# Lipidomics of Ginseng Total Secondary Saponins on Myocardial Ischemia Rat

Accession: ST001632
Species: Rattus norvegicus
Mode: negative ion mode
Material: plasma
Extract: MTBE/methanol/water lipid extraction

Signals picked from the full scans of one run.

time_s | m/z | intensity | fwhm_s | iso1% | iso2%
484 | 541.315 | 3.5e3 | 10 | - | -
484 | 517.840 | 3.4e3 | 8 | 64 | -
484 | 1036.582 | 3.2e3 | 7 | - | -
484 | 540.241 | 2.7e3 | 12 | - | -
484 | 540.220 | 2.3e3 | 10 | - | -
484 | 541.345 | 2.0e3 | 10 | - | -
484 | 541.302 | 1.9e3 | 7 | - | -
484 | 1035.302 | 1.9e3 | 7 | 136 | -
484 | 1035.421 | 1.8e3 | 6 | 220 | -
484 | 1035.352 | 1.7e3 | 6 | 127 | -
484 | 1035.394 | 1.5e3 | 8 | 105 | -
484 | 540.111 | 1.3e3 | 5 | 69 | -
484 | 540.058 | 1.1e3 | 6 | - | -
485 | 1103.614 | 2.6e3 | 10 | - | -
485 | 540.196 | 2.2e3 | 5 | 67 | -
485 | 1035.927 | 1.9e3 | 6 | - | -
485 | 1035.409 | 1.8e3 | 8 | 193 | -
485 | 1036.761 | 1.7e3 | 7 | - | -
485 | 540.171 | 1.7e3 | 5 | 100 | -
485 | 540.120 | 1.6e3 | 11 | 133 | -
485 | 1035.117 | 1.4e3 | 6 | 155 | -
485 | 540.634 | 1.3e3 | 12 | - | -
485 | 540.023 | 1.3e3 | 7 | - | -
485 | 1036.948 | 1.2e3 | 6 | - | -
486 | 540.094 | 1.3e3 | 16 | - | -
486 | 540.032 | 1.3e3 | 10 | - | -
486 | 1036.751 | 1.3e3 | 7 | - | -
486 | 1036.818 | 1.3e3 | 8 | - | -
486 | 540.068 | 1.1e3 | 6 | - | -
486 | 539.881 | 9.4e2 | 7 | - | -
487 | 610.418 | 4.5e3 | 8 | - | -
487 | 1036.709 | 2.2e3 | 10 | - | -
487 | 540.052 | 1.8e3 | 9 | - | -
487 | 584.320 | 1.3e3 | 12 | - | -
487 | 540.104 | 1.1e3 | 11 | - | -
487 | 540.619 | 9.6e2 | 7 | - | -
487 | 540.060 | 9.3e2 | 10 | - | -
488 | 670.289 | 5.9e3 | 17 | - | -
488 | 677.497 | 3.0e3 | 11 | - | -
489 | 624.292 | 3.6e3 | 16 | - | -
489 | 1093.625 | 2.6e3 | 4 | - | -
490 | 532.299 | 3.7e3 | 13 | - | -
490 | 625.309 | 2.7e3 | 8 | - | -
491 | 791.491 | 6.2e3 | 8 | - | -
491 | 828.555 | 5.2e3 | 8 | - | -
491 | 579.341 | 2.2e3 | 5 | - | -
491 | 592.292 | 1.9e3 | 4 | - | -
493 | 598.290 | 4.5e3 | 7 | - | -
493 | 742.500 | 3.0e3 | 19 | - | -
493 | 666.059 | 2.4e3 | 5 | - | -
493 | 1129.670 | 1.5e3 | 7 | - | -
494 | 627.409 | 4.2e3 | 21 | 47 | -
494 | 676.306 | 4.0e3 | 10 | - | -
498 | 855.584 | 2.1e3 | 14 | - | -
500 | 616.362 | 3.0e3 | 4 | - | -
500 | 566.223 | 1.3e3 | 5 | - | -
501 | 716.475 | 5.4e3 | 22 | - | -
501 | 558.315 | 3.5e3 | 9 | - | -
501 | 829.560 | 2.2e3 | 23 | - | -
501 | 588.331 | 1.7e3 | 23 | - | -
502 | 624.306 | 4.4e3 | 7 | - | -
502 | 1104.688 | 4.2e3 | 5 | - | -
502 | 584.358 | 3.4e3 | 8 | - | -
502 | 792.495 | 2.0e3 | 21 | - | -
504 | 696.305 | 5.0e3 | 10 | - | -
504 | 1077.668 | 3.3e3 | 7 | - | -
504 | 506.318 | 2.3e3 | 8 | - | -
504 | 567.367 | 2.2e3 | 4 | - | -
504 | 904.578 | 1.9e3 | 10 | - | -
505 | 600.390 | 5.1e3 | 12 | - | -
505 | 1075.698 | 4.5e3 | 8 | 81 | -
505 | 610.373 | 3.7e3 | 8 | - | -
505 | 651.325 | 2.9e3 | 9 | - | -
505 | 650.308 | 2.7e3 | 10 | - | -
505 | 602.387 | 2.2e3 | 12 | - | -
506 | 703.326 | 1.9e3 | 10 | - | -
508 | 478.295 | 6.4e3 | 7 | - | -
508 | 999.645 | 2.3e3 | 5 | - | -
509 | 592.324 | 2.9e3 | 5 | - | -
510 | 860.549 | 3.2e3 | 11 | - | -
510 | 949.673 | 2.3e3 | 27 | - | -
510 | 524.327 | 1.8e3 | 4 | - | -
517 | 684.305 | 1.8e3 | 8 | - | -
518 | 494.326 | 4.3e3 | 7 | - | -
519 | 660.350 | 5.2e3 | 5 | - | -
524 | 550.352 | 3.6e3 | 7 | - | -
534 | 653.340 | 4.0e3 | 10 | - | -
534 | 568.208 | 1.5e3 | 7 | - | -
535 | 568.139 | 1.0e3 | 4 | 150 | -
535 | 568.089 | 8.5e2 | 8 | - | -
536 | 1108.720 | 5.8e3 | 4 | 60 | -
536 | 569.346 | 4.2e3 | 4 | - | -
536 | 568.151 | 9.5e2 | 5 | 132 | -
538 | 716.475 | 4.4e3 | 8 | - | -
538 | 626.321 | 3.5e3 | 14 | - | -
538 | 829.559 | 2.1e3 | 12 | - | -
538 | 792.495 | 1.9e3 | 14 | - | -
540 | 854.582 | 5.6e3 | 14 | - | -
541 | 904.576 | 2.0e3 | 15 | - | -
544 | 627.409 | 3.9e3 | 14 | - | -
